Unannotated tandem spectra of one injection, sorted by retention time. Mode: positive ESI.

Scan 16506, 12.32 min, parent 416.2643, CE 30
88.1126:0.791
107.9750:0.844
181.0505:1.000
296.0223:0.917
324.8541:0.897

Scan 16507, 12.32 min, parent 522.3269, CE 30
82.9248:0.912
170.8277:0.816
333.2502:0.989
379.7953:1.000
473.2262:0.940

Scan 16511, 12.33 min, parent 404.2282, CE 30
50.2739:0.846
67.3853:0.902
71.3042:0.893
170.2851:0.957
218.8333:1.000
260.6493:0.931

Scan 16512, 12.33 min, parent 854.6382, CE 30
184.0746:0.780
193.1767:0.700
194.9273:0.614
263.8607:0.606
288.8826:0.671
490.3345:0.697
504.3458:1.000
696.8911:0.726

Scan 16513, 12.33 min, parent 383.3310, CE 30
65.5920:0.293
81.7027:0.271
83.6613:0.342
325.1994:0.299
383.3307:1.000

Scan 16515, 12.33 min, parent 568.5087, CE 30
126.9886:1.000
172.8082:0.922
282.7998:0.979
448.3364:0.927

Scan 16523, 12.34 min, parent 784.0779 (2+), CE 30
184.0732:1.000
185.0760:0.013
490.3296:0.014
504.3402:0.025
589.5148:0.014
611.4988:0.041
612.5036:0.017
735.4973:0.029
736.5004:0.014
772.5845:0.018
773.5923:0.011
794.5665:0.057
795.5761:0.027

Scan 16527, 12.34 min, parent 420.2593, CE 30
97.0641:1.000
129.5459:0.872
192.9067:0.917
255.0788:0.841

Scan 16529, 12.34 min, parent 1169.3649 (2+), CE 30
184.0523:0.039
184.0733:1.000
490.3310:0.059
504.3454:0.072
505.3543:0.041
589.5186:0.076
611.5003:0.160
612.5043:0.038
735.4943:0.124
736.5026:0.080
772.5858:0.100
773.5886:0.055
794.5655:0.328
795.5692:0.090

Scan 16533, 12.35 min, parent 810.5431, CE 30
86.0962:0.034
124.9997:0.013
162.9557:0.034
184.0732:1.000
751.4698:0.018

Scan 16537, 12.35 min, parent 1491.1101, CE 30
184.0522:0.043
184.0732:1.000
185.0766:0.104
418.9286:0.021
772.5822:0.024
773.5917:0.036
774.5897:0.038

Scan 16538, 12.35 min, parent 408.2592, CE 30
100.7335:0.922
157.1250:0.880
390.5241:1.000

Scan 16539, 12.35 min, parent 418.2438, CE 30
88.1115:0.847
90.4246:0.909
96.2092:0.936
200.4889:1.000
222.7283:0.887
397.1984:0.838
407.0393:0.895

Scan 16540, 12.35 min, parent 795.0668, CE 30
86.0963:0.226
95.0855:0.037
97.1008:0.025
109.1007:0.022
121.1008:0.022
135.1164:0.021
146.9817:1.000
467.2527:0.032
589.5189:0.260
590.5225:0.102
611.5008:0.503
612.5041:0.222
735.4929:0.277
736.4966:0.145

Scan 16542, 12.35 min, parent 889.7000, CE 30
151.0224:0.035
184.0731:1.000
300.0150:0.100
301.0131:0.077
490.3302:0.055
504.3473:0.046
505.3468:0.076
633.6534:0.035
772.5749:0.068

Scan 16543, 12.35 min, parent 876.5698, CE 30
146.9820:1.000
156.0615:0.265
184.0731:0.457
341.0406:0.300
485.2749:0.294
589.5217:0.296
611.5043:0.707
735.4955:0.908
794.5706:0.895

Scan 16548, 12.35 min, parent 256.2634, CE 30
68.0439:0.201
71.8802:0.206
116.0079:0.174
193.1224:0.192
256.2649:1.000

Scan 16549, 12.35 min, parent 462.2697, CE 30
51.0797:0.934
108.1633:0.983
139.4032:0.810
145.7526:0.839
266.2604:0.877
269.5651:1.000
364.8625:0.923

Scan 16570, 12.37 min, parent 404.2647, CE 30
99.0570:0.880
286.8984:0.809
291.0128:0.863
329.7173:1.000

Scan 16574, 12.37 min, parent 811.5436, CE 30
86.0961:0.053
124.9997:0.019
162.9562:0.027
184.0731:1.000
185.0767:0.093
752.4703:0.014

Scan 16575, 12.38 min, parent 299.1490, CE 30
59.3584:1.000
78.5271:0.931

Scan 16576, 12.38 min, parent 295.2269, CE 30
52.5466:1.000
209.7366:0.990
226.5515:0.919

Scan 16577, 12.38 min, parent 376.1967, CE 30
73.1024:0.859
75.9763:0.822
177.1512:0.868
265.8284:1.000
369.0962:0.836

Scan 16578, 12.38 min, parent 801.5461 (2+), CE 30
184.0732:1.000
185.0774:0.234
186.0764:0.105
255.0190:0.063
490.3311:0.366
504.3465:0.485
505.3482:0.167
508.2416:0.079
829.5154:0.075
1327.2588:0.077
1399.4467:0.079

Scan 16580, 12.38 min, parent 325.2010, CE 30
78.1115:1.000
199.9491:1.000
208.6070:0.897
231.3342:0.991
295.9552:0.901

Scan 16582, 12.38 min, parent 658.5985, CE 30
89.0596:1.000
121.8242:0.357
133.0859:0.938
177.1113:0.493

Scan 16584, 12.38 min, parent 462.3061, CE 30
71.7690:0.917
82.6728:0.982
89.4593:0.922
139.3997:0.989
139.7775:0.939
142.2135:1.000

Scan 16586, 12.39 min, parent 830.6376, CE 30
124.9999:0.011
184.0733:1.000
185.0767:0.011
772.5842:0.077

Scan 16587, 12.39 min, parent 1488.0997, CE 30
184.0731:1.000
185.0766:0.015
772.5862:0.116
773.5863:0.012

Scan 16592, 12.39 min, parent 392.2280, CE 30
71.0854:0.166
148.1891:0.103
149.0230:1.000
150.0266:0.247
335.7342:0.095

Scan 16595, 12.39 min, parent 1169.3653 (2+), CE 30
184.0731:1.000
369.3171:0.072
504.3461:0.113
589.5201:0.101
611.4984:0.131
612.5046:0.104
675.3859:0.073
735.4909:0.119
737.4987:0.144
794.5670:0.144
795.5656:0.174
796.5714:0.079
1170.8772:0.089
1983.3333:0.078

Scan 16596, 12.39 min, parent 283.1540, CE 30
52.2057:0.958
74.0127:0.896
219.8323:0.930
220.3024:1.000

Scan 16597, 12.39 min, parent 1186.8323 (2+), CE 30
170.5120:0.102
184.0731:0.728
198.0887:0.241
207.6059:0.108
490.3320:0.619
491.3335:0.160
504.3452:1.000
505.3544:0.149
526.7443:0.098
589.5215:0.305
681.9531:0.114
829.5247:0.112
953.4842:0.178
1186.8359:0.471

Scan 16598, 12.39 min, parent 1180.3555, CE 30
146.9814:0.949
153.8556:0.098
572.7365:0.135
589.5197:0.364
611.4981:0.822
612.4980:0.221
735.4942:0.662
736.4957:0.171
781.5404:0.111
794.5682:1.000
795.5674:0.284
883.5886:0.118
1041.2517:0.164

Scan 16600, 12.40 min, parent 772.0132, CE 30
86.0962:0.021
124.9995:0.011
184.0734:1.000

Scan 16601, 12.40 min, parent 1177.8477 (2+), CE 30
364.0612:0.171
490.3293:0.448
504.3459:0.602
505.3497:0.240
565.7767:0.188
650.9264:0.187
657.9501:0.194
791.5594:0.520
792.0540:0.300
810.5300:0.376
1033.1709:0.168
1078.7833:0.213
1177.8425:1.000
1824.4460:0.196

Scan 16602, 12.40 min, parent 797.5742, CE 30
86.0964:0.036
98.0421:0.013
125.0004:0.013
146.9812:0.062
148.9860:0.011
184.0731:1.000
185.0770:0.021
592.5259:0.014
612.5047:0.012
614.5114:0.022
628.5335:0.016
737.4998:0.012
738.5037:0.014
797.5821:0.017

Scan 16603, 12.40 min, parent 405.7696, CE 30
57.0252:0.594
97.1014:0.775
107.8599:0.717
119.1494:0.634
321.2114:1.000

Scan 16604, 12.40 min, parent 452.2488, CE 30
89.0591:1.000
101.8938:0.893
195.1328:0.760
305.2573:0.913

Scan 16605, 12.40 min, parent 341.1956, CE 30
54.4408:0.812
72.8721:0.924
76.4884:0.811
85.0251:1.000

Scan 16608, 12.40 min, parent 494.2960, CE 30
124.0106:0.895
253.5222:1.000

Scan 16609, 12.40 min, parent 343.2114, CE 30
86.0314:0.971
95.9134:0.967
136.5163:1.000

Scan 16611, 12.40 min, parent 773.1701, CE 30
86.0962:0.027
124.9997:0.015
184.0733:1.000
185.0765:0.044

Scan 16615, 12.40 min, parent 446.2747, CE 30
67.1154:0.887
271.0872:1.000

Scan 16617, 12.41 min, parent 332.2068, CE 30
74.0679:1.000
84.0052:0.994
100.9668:0.832
178.9041:0.918

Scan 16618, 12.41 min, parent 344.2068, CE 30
54.6931:0.975
70.2335:0.977
87.6115:0.890
100.6359:1.000
115.0687:0.850
117.2079:0.853

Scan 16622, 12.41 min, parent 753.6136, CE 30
86.0963:0.030
124.9995:0.015
184.0732:1.000
185.0761:0.018
613.5195:0.031

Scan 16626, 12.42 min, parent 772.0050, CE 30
86.0962:0.019
124.9996:0.012
184.0734:1.000

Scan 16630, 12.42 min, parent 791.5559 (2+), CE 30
287.1262:0.183
490.3297:0.535
491.3395:0.199
504.3445:1.000
505.3499:0.260
589.5143:0.281
651.5353:0.422
810.5327:0.299
1078.7603:0.304

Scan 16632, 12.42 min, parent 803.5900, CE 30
130.4057:0.140
137.4930:0.139
184.0735:1.000
195.6845:0.153
363.7218:0.176
371.1853:0.164
462.6431:0.152

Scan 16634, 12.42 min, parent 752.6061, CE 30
86.0961:0.030
184.0731:1.000
193.8142:0.020
255.3031:0.018
611.5063:0.020
632.5804:0.017

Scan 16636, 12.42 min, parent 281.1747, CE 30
50.9975:0.866
78.6253:0.868
82.2250:0.807
83.5189:0.863
125.3620:1.000

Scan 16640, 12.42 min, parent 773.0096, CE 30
86.0962:0.022
124.9996:0.013
184.0733:1.000
185.0765:0.035

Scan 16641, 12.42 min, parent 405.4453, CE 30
57.0698:0.800
69.0539:0.382
69.0696:0.456
83.0854:0.826
97.1010:1.000
145.1275:0.393
215.1442:0.413
259.1858:0.453
321.2110:0.893
339.2191:0.669

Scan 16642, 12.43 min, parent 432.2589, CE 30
65.6481:0.848
88.1119:1.000
158.1071:0.930
189.5643:0.821

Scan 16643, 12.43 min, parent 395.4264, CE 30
98.9904:0.798
123.0801:1.000
232.0229:0.858
284.3156:0.905

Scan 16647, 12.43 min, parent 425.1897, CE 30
65.8847:1.000
68.8848:0.769
195.9797:0.710
394.7797:0.792

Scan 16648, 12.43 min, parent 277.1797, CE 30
69.3032:0.816
72.4502:0.832
81.6768:0.851
88.4179:0.868
88.7071:0.784
104.7282:0.793
186.7437:0.997
189.8369:1.000

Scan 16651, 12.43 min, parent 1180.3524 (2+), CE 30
245.3523:0.058
265.2525:0.067
589.5170:0.220
590.5270:0.070
600.2175:0.055
611.5007:0.550
612.5071:0.208
735.4940:0.593
736.4990:0.188
794.5653:1.000
795.5665:0.422
796.5726:0.080
1046.1316:0.066
1715.3226:0.059

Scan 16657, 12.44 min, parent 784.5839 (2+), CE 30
184.0732:1.000
185.0765:0.027
504.3458:0.016
589.5178:0.011
611.5011:0.019
612.5038:0.015
735.4910:0.014
736.4985:0.017
784.5878:0.034
794.5741:0.024
795.5577:0.021

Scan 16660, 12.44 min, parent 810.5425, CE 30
86.0962:0.034
124.9995:0.018
162.9555:0.025
184.0731:1.000
185.0764:0.010
751.4608:0.014

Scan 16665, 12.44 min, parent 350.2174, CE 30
50.9468:0.920
51.5794:0.786
52.1136:0.776
65.5436:0.773
67.3799:0.906
68.3296:0.783
83.0874:1.000
95.5032:0.788
339.9531:0.834

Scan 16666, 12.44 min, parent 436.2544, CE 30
58.0633:0.685
58.9746:0.574
139.0304:0.603
149.0238:1.000
188.7785:0.706

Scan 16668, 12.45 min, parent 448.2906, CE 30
88.1121:1.000
108.1052:0.779
147.4732:0.621

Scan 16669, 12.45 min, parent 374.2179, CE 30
88.1118:1.000
112.1483:0.592
160.0768:0.570
324.6519:0.596

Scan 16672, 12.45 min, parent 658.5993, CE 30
82.3152:0.911
184.0771:1.000
186.2530:0.970

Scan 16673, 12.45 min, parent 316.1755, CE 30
139.8028:1.000

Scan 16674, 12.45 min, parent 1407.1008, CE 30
198.2020:0.431
611.4980:1.000
735.4966:0.902
794.5665:0.770

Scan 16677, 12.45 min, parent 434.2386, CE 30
67.2656:0.872
85.8594:0.810
170.2686:0.866
177.4124:0.903
184.0301:0.890
364.7043:1.000

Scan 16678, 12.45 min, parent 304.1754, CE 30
70.0611:0.939
99.9083:0.872
160.9767:1.000
169.0819:1.000
205.9140:0.932

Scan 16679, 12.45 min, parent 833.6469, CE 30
129.1613:0.084
146.9820:0.243
184.0545:0.142
184.0733:1.000
185.0773:0.133
186.0786:0.139
511.2979:0.102
574.5191:0.093
650.5247:0.214

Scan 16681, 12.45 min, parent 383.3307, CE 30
66.0125:0.282
159.9919:0.268
300.3198:0.264
383.3330:1.000

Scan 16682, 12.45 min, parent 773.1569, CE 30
86.0963:0.027
124.9995:0.015
184.0733:1.000
185.0765:0.042

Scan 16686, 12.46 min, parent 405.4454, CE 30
53.8619:1.000
56.1186:0.764
63.3497:0.800
71.1642:0.855
75.2401:0.763
92.8923:0.873
145.2517:0.770
165.7207:0.766
174.5038:0.905
276.3752:0.845
302.4621:0.923

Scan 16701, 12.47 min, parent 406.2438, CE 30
97.1006:0.907
140.1822:0.847
177.7984:1.000
240.2991:0.804

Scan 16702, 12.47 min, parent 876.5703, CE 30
146.9816:1.000
184.0734:0.266
447.0159:0.207
589.5165:0.358
611.5010:0.856
735.4948:0.789
787.4254:0.217
794.5629:0.973

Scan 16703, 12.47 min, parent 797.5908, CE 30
86.0962:0.036
124.9997:0.016
146.9817:0.029
170.0574:0.011
184.0732:1.000
627.5354:0.011
628.5369:0.038

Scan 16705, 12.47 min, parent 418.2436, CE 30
62.2135:0.552
70.2317:0.547
88.1119:1.000
124.9850:0.594
161.6224:0.561
276.4813:0.563

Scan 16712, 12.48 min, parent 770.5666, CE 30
83.2094:0.071
121.7081:0.073
145.4997:0.066
170.0576:0.072
184.0733:1.000
601.5215:0.128

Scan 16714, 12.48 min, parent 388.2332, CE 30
88.1122:1.000
90.6256:0.319
127.7584:0.349
156.3264:0.305
222.8334:0.347
333.7628:0.296
351.5880:0.342

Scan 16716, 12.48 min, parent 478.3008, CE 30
51.5599:0.297
65.7346:0.257
67.4584:0.274
88.1119:1.000
101.6716:0.285
447.2549:0.280

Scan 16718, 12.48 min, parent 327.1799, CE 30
52.9669:0.951
139.8131:0.900
231.1848:1.000
293.7926:0.913

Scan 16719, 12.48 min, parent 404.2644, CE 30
52.4831:0.890
70.5556:1.000

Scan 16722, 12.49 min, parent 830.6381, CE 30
184.0733:1.000
185.0759:0.012
772.5840:0.077

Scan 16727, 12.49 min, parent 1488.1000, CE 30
184.0731:1.000
443.9865:0.075
772.5750:0.072

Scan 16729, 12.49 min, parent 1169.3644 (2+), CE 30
184.0732:1.000
185.0750:0.098
189.4249:0.098
212.1115:0.078
504.3423:0.128
583.3473:0.089
611.5026:0.127
675.6738:0.087
794.5700:0.302
795.5742:0.187

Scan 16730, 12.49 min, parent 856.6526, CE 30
100.8453:0.053
184.0729:1.000
631.2678:0.063
798.6136:0.079

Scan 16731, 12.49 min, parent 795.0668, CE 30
86.0963:0.211
95.0852:0.029
109.1007:0.025
121.1010:0.019
135.1166:0.021
146.9817:1.000
184.0732:0.078
467.2530:0.028
589.5186:0.246
590.5215:0.103
611.5008:0.508
612.5040:0.226
735.4927:0.235
736.4979:0.121

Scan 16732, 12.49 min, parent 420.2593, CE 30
52.5065:0.883
60.2355:0.861
209.7676:0.859
213.9548:0.737
394.6287:0.844
397.7585:1.000

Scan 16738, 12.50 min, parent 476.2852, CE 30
54.8535:0.818
57.4175:1.000
87.1876:0.947
103.7382:0.897
114.9826:0.858
253.8466:0.897

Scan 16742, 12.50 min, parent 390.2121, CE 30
88.1118:0.152
149.0233:1.000
174.8165:0.122
194.9004:0.141
197.1946:0.126

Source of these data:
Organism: Caenorhabditis elegans
Acquired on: Thermo Orbitrap ID-X Tribrid
Study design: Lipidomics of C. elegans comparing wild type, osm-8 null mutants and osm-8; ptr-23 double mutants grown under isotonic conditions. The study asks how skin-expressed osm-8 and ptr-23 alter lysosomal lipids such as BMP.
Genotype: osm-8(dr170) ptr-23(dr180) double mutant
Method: positive mode lipidomics, C18
Medium: NGM plates with OP50, 51 mM NaCl
Material: whole worms (day 1 adults)
Time: day 1 adult
Title: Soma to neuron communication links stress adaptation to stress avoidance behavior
